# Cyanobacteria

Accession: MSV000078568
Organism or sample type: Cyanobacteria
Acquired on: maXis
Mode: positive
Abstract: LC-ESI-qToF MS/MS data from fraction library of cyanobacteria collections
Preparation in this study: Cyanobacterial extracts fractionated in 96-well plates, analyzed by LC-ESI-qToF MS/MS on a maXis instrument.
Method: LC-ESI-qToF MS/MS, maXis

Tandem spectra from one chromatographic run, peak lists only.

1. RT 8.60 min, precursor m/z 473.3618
m/e	intensity [%]
135.077	8
139.118	8
145.896	6
146.098	7
243.747	6
247.202	6
252.143	8
257.123	6
268.030	6
336.869	6
343.222	6
410.800	6
461.344	6
470.330	12
470.436	13
471.362	69
471.436	13
473.359	100

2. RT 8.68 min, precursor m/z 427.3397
m/e	intensity [%]
111.120	8
139.151	7
188.902	9
220.938	9
237.149	7
259.176	8
288.918	15
292.915	7
307.332	7
327.193	9
381.891	9
383.109	10
395.317	8
411.365	8
424.383	8
424.774	7
425.297	11
427.337	100

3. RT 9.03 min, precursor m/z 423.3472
m/e	intensity [%]
156.069	7
157.050	6
181.053	6
265.277	5
278.290	5
280.265	5
288.927	11
310.670	7
331.213	8
365.288	5
378.867	5
386.659	7
391.255	5
393.285	6
399.371	6
405.347	5
420.347	7
423.344	100

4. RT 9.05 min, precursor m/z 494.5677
m/e	intensity [%]
177.116	7
226.950	8
235.875	8
256.144	7
270.323	9
285.884	7
288.928	8
298.241	7
305.708	7
311.189	7
356.787	6
379.014	6
432.682	7
451.221	7
452.745	8
476.845	7
492.554	7
494.562	100

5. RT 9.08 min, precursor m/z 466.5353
m/e	intensity [%]
93.077	2
193.191	2
235.246	3
263.181	2
276.080	2
302.155	2
353.303	2
365.878	2
369.213	2
382.794	2
407.435	2
408.314	2
410.240	2
427.206	2
428.235	2
445.366	2
457.245	2
466.536	100

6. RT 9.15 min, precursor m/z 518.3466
m/e	intensity [%]
162.099	42
178.169	39
221.129	43
222.075	39
270.293	45
283.960	58
293.122	42
309.696	39
315.071	43
323.800	40
341.297	45
370.197	53
381.285	48
419.291	48
449.094	43
495.248	51
515.354	100
518.350	93

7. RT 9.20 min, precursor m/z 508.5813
m/e	intensity [%]
133.100	8
153.099	9
175.135	10
341.293	8
390.295	8
403.267	9
415.286	9
417.747	14
439.335	8
440.747	9
446.364	8
465.199	9
479.408	9
494.149	8
505.469	10
506.293	9
506.561	14
508.583	100

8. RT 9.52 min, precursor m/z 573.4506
m/e	intensity [%]
220.936	8
226.015	7
252.111	8
264.270	7
306.816	8
324.115	7
355.164	8
368.695	9
369.041	7
370.349	7
411.334	15
433.353	7
462.490	9
528.832	8
570.441	8
571.375	10
571.446	7
573.446	100

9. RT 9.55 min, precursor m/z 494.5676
m/e	intensity [%]
138.050	3
192.771	3
207.105	4
220.950	3
226.951	5
243.290	5
269.195	3
270.316	4
288.923	5
290.914	3
362.737	3
381.300	3
386.198	3
424.898	3
438.382	3
489.331	3
492.548	4
494.566	100

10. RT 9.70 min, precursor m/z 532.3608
m/e	intensity [%]
200.119	6
226.951	11
235.127	11
395.226	8
465.239	6
481.009	6
489.810	6
492.382	6
521.370	10
525.305	6
529.356	9
529.420	16
529.826	6
529.881	6
530.374	12
530.413	8
530.521	6
532.359	100

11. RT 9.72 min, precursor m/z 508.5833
m/e	intensity [%]
125.059	8
170.101	6
198.085	6
226.954	11
231.061	6
271.321	11
306.896	8
325.177	6
362.738	6
394.253	6
442.860	8
467.347	6
467.783	7
479.404	6
499.363	9
506.565	7
506.808	7
508.580	100

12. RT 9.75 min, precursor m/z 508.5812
m/e	intensity [%]
188.104	4
201.125	4
206.118	4
223.075	4
234.920	4
256.307	4
305.667	4
320.867	4
329.253	4
371.155	4
373.212	7
413.233	4
492.557	4
499.078	4
499.349	5
505.828	4
506.567	5
508.580	100

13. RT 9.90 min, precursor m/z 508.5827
m/e	intensity [%]
158.968	5
226.946	5
227.950	4
256.316	5
267.119	4
304.992	4
306.785	6
307.898	5
315.046	5
345.742	6
346.806	4
373.213	5
430.190	4
439.144	9
468.343	4
486.389	5
488.305	4
508.580	100

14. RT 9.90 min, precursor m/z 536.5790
m/e	intensity [%]
131.089	6
165.159	7
178.983	8
180.082	7
236.130	7
264.273	11
277.129	7
284.292	6
285.303	9
328.686	7
360.848	8
382.834	7
473.812	7
532.865	9
533.320	7
533.831	7
534.555	7
536.575	100

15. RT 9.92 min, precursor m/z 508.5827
m/e	intensity [%]
131.851	4
135.116	4
158.965	6
184.892	4
210.114	4
239.010	4
256.296	5
314.753	4
324.864	4
360.322	4
362.289	4
423.888	4
445.742	5
498.322	4
499.353	4
505.340	5
506.477	4
508.581	100

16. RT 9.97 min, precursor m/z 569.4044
m/e	intensity [%]
226.952	3
294.929	1
301.212	2
357.114	1
362.928	4
363.930	1
370.228	2
428.223	1
430.917	2
501.384	1
526.058	1
532.357	1
543.242	1
553.496	1
562.348	1
566.576	2
566.813	1
569.403	100

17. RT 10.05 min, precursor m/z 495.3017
m/e	intensity [%]
158.960	2
171.975	1
226.951	6
242.291	2
261.800	2
271.315	2
277.304	1
294.943	2
312.152	2
328.242	1
338.848	1
362.941	2
377.153	1
408.122	1
430.255	1
488.441	2
493.387	1
495.299	100

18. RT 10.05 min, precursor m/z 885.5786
m/e	intensity [%]
301.138	5
410.468	3
413.266	29
414.267	13
494.564	30
495.299	100
495.569	9
496.303	34
496.372	2
496.573	6
497.309	13
885.583	4

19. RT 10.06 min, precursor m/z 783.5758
m/e	intensity [%]
159.177	4
203.020	3
226.950	4
242.923	7
327.110	4
390.236	3
393.295	100
393.373	4
394.298	25
395.300	13
398.807	4
413.268	62
414.272	15
415.276	4
430.911	5
462.315	4
582.874	4
585.669	4

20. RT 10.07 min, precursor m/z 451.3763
m/e	intensity [%]
115.043	8
160.995	10
182.894	8
189.029	8
201.164	8
248.964	7
307.723	12
339.218	8
344.251	10
357.320	8
366.414	10
387.990	8
413.265	100
413.446	8
414.272	18
448.477	7
449.426	8
451.373	88

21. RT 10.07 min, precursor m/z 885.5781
m/e	intensity [%]
143.004	8
167.108	9
223.015	8
226.954	12
410.474	7
413.263	55
414.270	14
414.328	8
494.565	100
495.298	93
495.566	34
496.303	33
496.569	21
497.304	6
503.899	6
537.305	7
575.263	7
809.309	7

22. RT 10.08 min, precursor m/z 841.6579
m/e	intensity [%]
171.008	7
203.983	6
205.076	6
226.947	19
274.128	7
311.986	6
312.718	6
362.919	8
392.294	6
393.300	6
413.264	100
414.269	18
447.125	6
451.375	50
452.378	19
472.781	6
493.711	7
634.869	7

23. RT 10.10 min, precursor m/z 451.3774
m/e	intensity [%]
113.132	8
189.127	6
228.232	6
260.816	6
271.210	6
322.248	5
353.262	5
364.961	7
381.304	12
382.834	7
392.319	8
413.266	31
414.267	11
430.210	7
447.235	6
449.288	6
449.481	7
451.376	100

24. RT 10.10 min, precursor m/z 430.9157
m/e	intensity [%]
45.923	8
74.060	8
109.101	42
127.108	17
154.170	9
158.959	12
167.072	8
221.043	11
226.952	100
228.961	9
269.289	9
278.101	8
294.941	8
296.090	8
311.288	10
393.380	8
411.373	8
428.322	17

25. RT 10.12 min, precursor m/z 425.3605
m/e	intensity [%]
111.115	7
137.128	6
148.080	8
180.973	6
182.986	6
192.893	9
211.097	8
224.914	8
256.310	6
288.923	14
294.832	6
315.283	7
322.359	6
347.291	7
411.350	6
423.289	8
423.447	7
425.359	100

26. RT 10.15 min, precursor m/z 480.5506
m/e	intensity [%]
122.097	5
139.988	6
153.097	5
184.216	4
222.223	4
225.131	4
271.850	4
290.711	3
294.039	4
330.117	5
366.968	4
383.761	4
413.268	15
419.699	4
424.729	4
432.811	3
475.335	4
480.551	100

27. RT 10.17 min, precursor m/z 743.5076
m/e	intensity [%]
158.964	5
171.079	5
179.145	6
180.108	5
226.953	9
229.214	5
270.156	7
336.325	5
377.273	5
458.310	5
482.163	5
494.565	5
574.481	5
648.262	5
661.014	5
725.507	5
741.487	11
743.507	100

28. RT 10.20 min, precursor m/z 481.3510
m/e	intensity [%]
129.091	4
140.068	3
161.144	3
234.155	4
242.289	3
256.303	6
272.325	3
284.808	3
352.966	4
366.895	4
405.304	4
413.266	4
464.367	4
476.115	3
478.411	3
478.533	3
479.308	4
481.349	100

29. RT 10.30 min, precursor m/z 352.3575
m/e	intensity [%]
153.814	5
156.885	6
175.137	7
226.944	6
240.094	6
253.117	5
272.283	5
287.192	5
289.161	5
300.859	6
312.870	5
314.186	9
320.335	5
331.890	6
336.701	5
350.182	10
350.281	6
352.354	100

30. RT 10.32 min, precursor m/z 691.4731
m/e	intensity [%]
144.065	10
200.949	8
264.121	8
282.880	9
324.015	8
329.126	9
341.219	9
377.211	11
433.382	9
440.313	9
467.542	8
545.285	10
551.647	11
558.903	9
609.745	8
627.253	9
689.468	16
691.472	100

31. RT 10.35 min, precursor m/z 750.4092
m/e	intensity [%]
226.953	6
693.343	4
694.348	2
695.337	3
709.379	100
710.165	2
710.383	45
711.195	2
711.381	61
712.382	22
713.380	3
746.839	2
747.846	3
750.408	2

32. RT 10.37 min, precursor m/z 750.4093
m/e	intensity [%]
184.889	4
320.872	3
331.155	3
391.795	3
475.408	3
547.686	3
679.959	3
693.343	5
694.345	4
695.354	3
709.380	100
710.382	57
711.380	72
712.385	20
713.398	4
747.859	4
748.508	3
750.403	5

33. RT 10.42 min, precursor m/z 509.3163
m/e	intensity [%]
166.083	4
226.951	5
230.052	4
256.306	4
306.891	7
318.983	4
323.742	4
353.254	4
389.140	4
393.735	4
460.750	4
475.312	5
487.807	4
489.831	4
496.093	4
506.555	6
507.385	5
509.315	100

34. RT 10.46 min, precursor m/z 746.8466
m/e	intensity [%]
226.949	5
243.933	2
253.123	2
333.062	3
432.305	2
443.199	2
631.402	3
693.344	4
694.346	5
695.363	3
709.380	100
709.500	3
710.381	39
711.382	24
743.498	4
744.620	3
744.833	5
746.849	3

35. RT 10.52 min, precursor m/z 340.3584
m/e	intensity [%]
97.063	4
139.113	4
154.840	3
174.903	4
178.063	3
184.894	3
204.845	3
250.043	5
273.157	4
276.980	4
279.227	3
284.298	4
300.908	4
307.196	3
321.317	4
338.341	13
338.383	3
340.357	100

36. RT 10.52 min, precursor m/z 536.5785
m/e	intensity [%]
190.902	9
212.754	10
253.882	9
255.135	9
273.806	10
284.288	17
285.298	9
286.743	9
310.344	10
345.191	9
352.809	16
354.816	9
363.796	10
467.715	11
495.312	14
533.309	10
534.473	11
536.579	100

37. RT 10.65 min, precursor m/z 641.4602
m/e	intensity [%]
98.042	7
188.982	7
190.850	9
200.170	7
226.950	13
243.180	8
252.871	7
309.283	7
315.163	8
345.169	7
362.923	7
371.161	8
432.336	8
470.330	7
531.744	7
637.987	9
638.782	8
641.464	100

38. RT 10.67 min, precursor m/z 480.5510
m/e	intensity [%]
184.105	4
226.948	4
228.266	4
325.156	3
346.109	3
373.940	3
410.910	3
439.508	3
442.289	4
443.305	3
446.083	4
477.398	3
477.772	4
478.351	3
478.562	4
480.549	100

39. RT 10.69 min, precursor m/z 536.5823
m/e	intensity [%]
180.135	10
200.949	13
233.111	8
264.262	9
270.309	8
284.294	18
319.161	8
404.823	8
438.506	11
467.362	9
492.545	8
518.494	9
522.483	9
532.441	8
533.322	8
534.327	9
534.543	8
536.582	100

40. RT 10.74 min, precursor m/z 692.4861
m/e	intensity [%]
158.960	7
207.036	7
226.955	13
284.920	9
313.277	8
340.228	7
357.671	8
380.215	32
432.919	7
436.246	24
437.250	10
457.841	8
529.501	7
531.853	7
554.768	8
626.516	7
668.836	7
692.487	100

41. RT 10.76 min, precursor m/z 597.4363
m/e	intensity [%]
226.954	6
340.353	3
354.892	2
362.922	8
426.327	2
427.297	2
430.917	4
459.419	2
500.476	2
559.507	49
560.508	27
561.363	2
561.519	6
594.450	2
594.653	2
595.413	2
595.483	70
597.434	100

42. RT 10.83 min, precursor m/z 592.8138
m/e	intensity [%]
173.137	7
199.169	7
226.949	12
253.877	8
281.891	9
283.260	8
295.218	8
322.867	7
352.892	7
541.483	11
542.473	9
549.538	7
553.451	15
557.371	9
559.505	100
560.514	23
562.349	7
569.755	7

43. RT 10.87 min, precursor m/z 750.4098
m/e	intensity [%]
226.957	2
494.564	2
653.311	3
693.352	5
695.344	2
709.253	3
709.379	100
710.380	44
711.380	48
712.378	19
713.388	7
714.390	3
746.846	5
747.834	3
750.404	3

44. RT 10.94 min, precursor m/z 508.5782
m/e	intensity [%]
113.874	2
133.097	3
155.070	2
158.977	3
226.948	7
256.296	4
298.742	2
306.880	5
336.799	3
384.328	4
388.860	3
430.054	2
442.879	3
463.191	2
473.226	3
505.507	3
506.562	7
508.576	100

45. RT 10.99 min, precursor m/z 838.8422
m/e	intensity [%]
158.962	11
176.939	9
226.952	100
227.949	9
279.160	9
316.330	9
362.925	12
376.295	9
456.840	9
498.901	9
566.892	20
567.889	11
634.875	22
702.857	14
835.547	17
836.052	19
836.545	21
837.058	17

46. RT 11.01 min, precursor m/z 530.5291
m/e	intensity [%]
92.939	4
92.995	4
158.963	7
198.220	4
224.117	5
226.949	56
227.950	6
294.941	5
322.859	4
362.929	9
430.909	7
480.482	4
527.360	4
527.416	7
527.850	4
528.429	4
528.549	7
530.526	100

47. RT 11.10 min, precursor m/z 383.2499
m/e	intensity [%]
125.073	5
130.968	5
133.967	6
178.802	7
189.075	6
191.062	6
218.106	8
245.133	6
259.149	10
272.128	5
315.212	11
316.215	6
338.167	8
340.841	6
342.222	100
343.222	18
344.222	42
381.261	6

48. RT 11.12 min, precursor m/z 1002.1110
m/e	intensity [%]
158.960	18
226.951	21
242.933	7
362.934	10
390.771	7
430.913	8
430.953	6
493.548	7
494.565	100
495.562	28
496.571	12
524.823	7
702.867	14
770.869	7
796.777	7
825.745	6
838.850	7
950.808	7

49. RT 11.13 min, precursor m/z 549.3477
m/e	intensity [%]
52.961	9
227.961	6
264.266	7
283.312	6
297.121	10
340.363	7
360.805	6
441.213	10
481.192	6
491.273	7
493.552	11
496.098	7
497.278	100
498.281	14
508.547	16
546.414	7
546.497	8
547.460	9

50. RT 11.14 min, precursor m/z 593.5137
m/e	intensity [%]
184.889	8
240.137	6
252.878	7
270.882	5
284.268	6
441.212	24
494.572	8
495.850	6
497.278	100
497.349	6
498.283	55
499.285	16
530.967	6
553.336	29
554.354	6
559.500	9
591.490	9
593.510	29

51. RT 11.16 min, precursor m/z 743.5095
m/e	intensity [%]
133.986	2
134.018	2
200.948	2
212.119	3
215.136	2
236.135	2
294.941	2
352.254	2
448.332	2
494.542	2
592.541	2
624.835	2
631.388	5
723.479	2
725.487	3
739.656	2
740.522	2
743.510	100

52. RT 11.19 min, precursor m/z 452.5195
m/e	intensity [%]
148.983	8
183.213	11
188.979	10
228.146	8
298.332	9
316.203	8
326.666	8
364.928	11
371.156	11
383.006	8
388.859	9
389.813	8
423.452	8
430.919	8
436.298	14
449.437	9
450.479	8
452.521	100

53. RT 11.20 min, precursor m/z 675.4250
m/e	intensity [%]
146.121	17
152.075	9
200.959	9
226.953	22
277.143	10
278.716	9
332.251	9
337.024	8
343.128	8
430.249	9
447.359	9
465.442	9
541.357	8
542.349	10
629.585	8
641.467	8
673.573	14
675.424	100

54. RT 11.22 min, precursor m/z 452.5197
m/e	intensity [%]
148.975	74
184.933	100
201.255	92
216.987	87
218.965	81
368.186	98
371.246	85
409.476	74
435.529	81
447.651	81
449.421	87
450.442	85

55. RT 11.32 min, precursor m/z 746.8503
m/e	intensity [%]
159.037	17
227.061	35
363.097	15
405.101	15
431.115	13
486.224	11
494.802	16
541.155	16
637.177	11
694.691	12
709.722	100
710.713	42
711.714	14
743.868	32
743.941	12
744.000	27
744.861	20
745.191	36

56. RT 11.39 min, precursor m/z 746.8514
m/e	intensity [%]
159.038	15
171.166	10
201.055	10
227.057	15
363.102	12
387.382	11
405.127	13
494.802	13
678.885	12
693.688	19
709.724	100
710.731	30
711.721	12
743.849	19
744.862	16
744.981	16
745.195	19
746.845	13

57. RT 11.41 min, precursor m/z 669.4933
m/e	intensity [%]
56.085	27
159.002	60
227.005	88
227.248	21
294.311	25
301.247	24
311.365	35
315.235	24
363.014	100
364.039	21
391.301	24
431.014	33
483.496	21
522.885	23
541.547	25
562.371	31
597.675	24
667.763	25

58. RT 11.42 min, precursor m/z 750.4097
m/e	intensity [%]
159.005	8
227.011	14
363.012	13
494.691	11
495.685	10
496.702	9
653.478	9
679.729	8
709.553	100
710.560	34
711.383	8
711.553	42
712.551	20
713.542	9
747.023	23
747.595	8
747.748	8
748.030	13

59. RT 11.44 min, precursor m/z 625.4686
m/e	intensity [%]
216.916	4
220.138	5
226.947	4
254.931	4
282.301	4
311.295	9
319.191	4
340.354	7
352.812	4
359.170	4
451.736	4
474.882	5
491.405	4
592.344	4
622.646	4
623.381	4
623.523	5
625.463	100

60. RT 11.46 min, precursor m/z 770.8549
m/e	intensity [%]
146.115	10
158.963	18
175.139	10
186.094	9
224.965	10
226.950	100
228.969	9
265.137	16
362.927	19
397.229	11
430.913	59
482.790	10
498.898	30
499.895	18
566.886	19
634.884	17
702.844	13
770.851	13

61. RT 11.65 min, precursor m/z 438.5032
m/e	intensity [%]
92.908	8
182.122	8
214.257	6
216.928	6
242.273	6
270.282	5
301.120	5
301.178	6
301.210	5
302.171	5
306.895	5
316.364	5
322.868	6
370.180	6
371.153	5
420.333	5
436.789	5
438.499	100

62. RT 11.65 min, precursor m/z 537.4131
m/e	intensity [%]
180.177	2
254.286	2
255.281	2
268.319	2
332.909	3
333.664	3
453.767	2
471.770	2
478.906	2
494.552	3
499.253	2
499.298	3
521.840	2
527.371	2
534.587	2
535.394	2
535.474	2
537.409	100

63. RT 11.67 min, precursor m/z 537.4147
m/e	intensity [%]
97.098	1
226.945	1
236.156	1
256.261	1
379.726	1
423.518	1
430.729	1
474.682	1
489.584	1
499.187	1
516.197	1
516.462	1
520.584	1
521.624	1
530.971	1
534.567	2
535.258	1
537.411	100

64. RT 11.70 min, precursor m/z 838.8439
m/e	intensity [%]
71.982	8
159.001	13
176.153	10
227.007	100
247.071	10
264.240	9
363.013	26
388.951	12
421.915	8
431.018	24
499.020	15
538.040	8
561.549	8
567.027	30
568.031	10
634.644	9
635.021	8
703.040	32

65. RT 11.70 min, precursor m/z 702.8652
m/e	intensity [%]
117.154	10
134.013	10
159.001	45
227.005	75
228.012	10
237.096	12
326.387	12
363.012	23
431.019	100
432.018	18
499.022	20
519.512	10
526.573	9
567.031	16
633.697	11
699.155	15
700.155	10
700.645	14

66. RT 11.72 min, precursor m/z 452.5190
m/e	intensity [%]
121.062	65
184.980	73
187.128	68
259.140	65
352.982	65
361.084	100
371.003	64
405.462	61
450.419	55
450.464	75
450.679	84

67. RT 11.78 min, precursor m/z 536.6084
m/e	intensity [%]
159.001	82
188.210	62
241.249	56
243.265	48
266.032	51
270.993	70
271.236	52
318.861	61
363.004	59
403.112	51
439.521	49
492.571	71
492.684	100
494.662	50
533.613	73
534.621	94
534.687	62
536.605	61

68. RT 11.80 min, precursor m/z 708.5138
m/e	intensity [%]
159.001	14
227.007	20
383.231	14
431.016	12
439.312	21
439.375	10
440.323	14
453.468	13
495.384	100
496.388	27
497.397	13
551.457	62
552.463	33
553.479	11
608.543	22
663.607	98
664.623	19
665.626	15

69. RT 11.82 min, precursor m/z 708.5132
m/e	intensity [%]
159.007	4
227.006	8
383.238	6
439.308	16
440.315	11
495.384	69
496.388	24
498.400	4
507.242	4
551.461	33
552.461	16
553.469	6
607.534	11
608.540	8
663.614	100
664.618	56
665.618	10
705.642	7

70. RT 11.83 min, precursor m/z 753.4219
m/e	intensity [%]
146.150	8
184.942	7
227.006	14
363.120	6
431.053	6
617.115	6
619.239	7
685.599	100
686.600	59
687.599	15
709.543	11
710.546	17
711.562	15
712.563	13
714.582	6
727.667	6
751.743	7
751.815	8

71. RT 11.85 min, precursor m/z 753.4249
m/e	intensity [%]
159.004	11
227.006	9
242.094	8
242.980	10
266.114	8
376.363	7
394.372	8
401.404	8
685.602	100
686.609	47
687.607	23
709.562	12
710.556	20
711.557	30
713.561	8
749.695	8
751.705	7
751.761	7

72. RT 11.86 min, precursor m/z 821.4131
m/e	intensity [%]
136.158	7
146.147	8
157.123	7
161.153	8
162.151	9
163.159	9
282.343	7
313.354	7
363.014	12
433.363	8
488.458	9
488.938	7
568.562	7
600.057	8
685.602	100
686.604	29
687.610	12
751.737	7

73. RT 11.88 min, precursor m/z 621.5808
m/e	intensity [%]
159.035	52
217.024	47
217.195	47
227.063	54
231.127	49
243.128	48
262.304	54
312.077	52
353.071	97
354.089	52
421.074	51
465.012	59
490.341	52
558.146	51
619.685	52
619.733	100
619.805	83
619.841	70

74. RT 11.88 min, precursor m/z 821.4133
m/e	intensity [%]
130.126	8
146.164	10
160.152	8
161.156	8
161.187	23
162.207	9
227.064	21
421.085	8
462.559	9
525.494	8
628.074	11
685.769	100
685.860	9
686.767	62
687.777	19
688.775	9
717.668	10
805.831	8
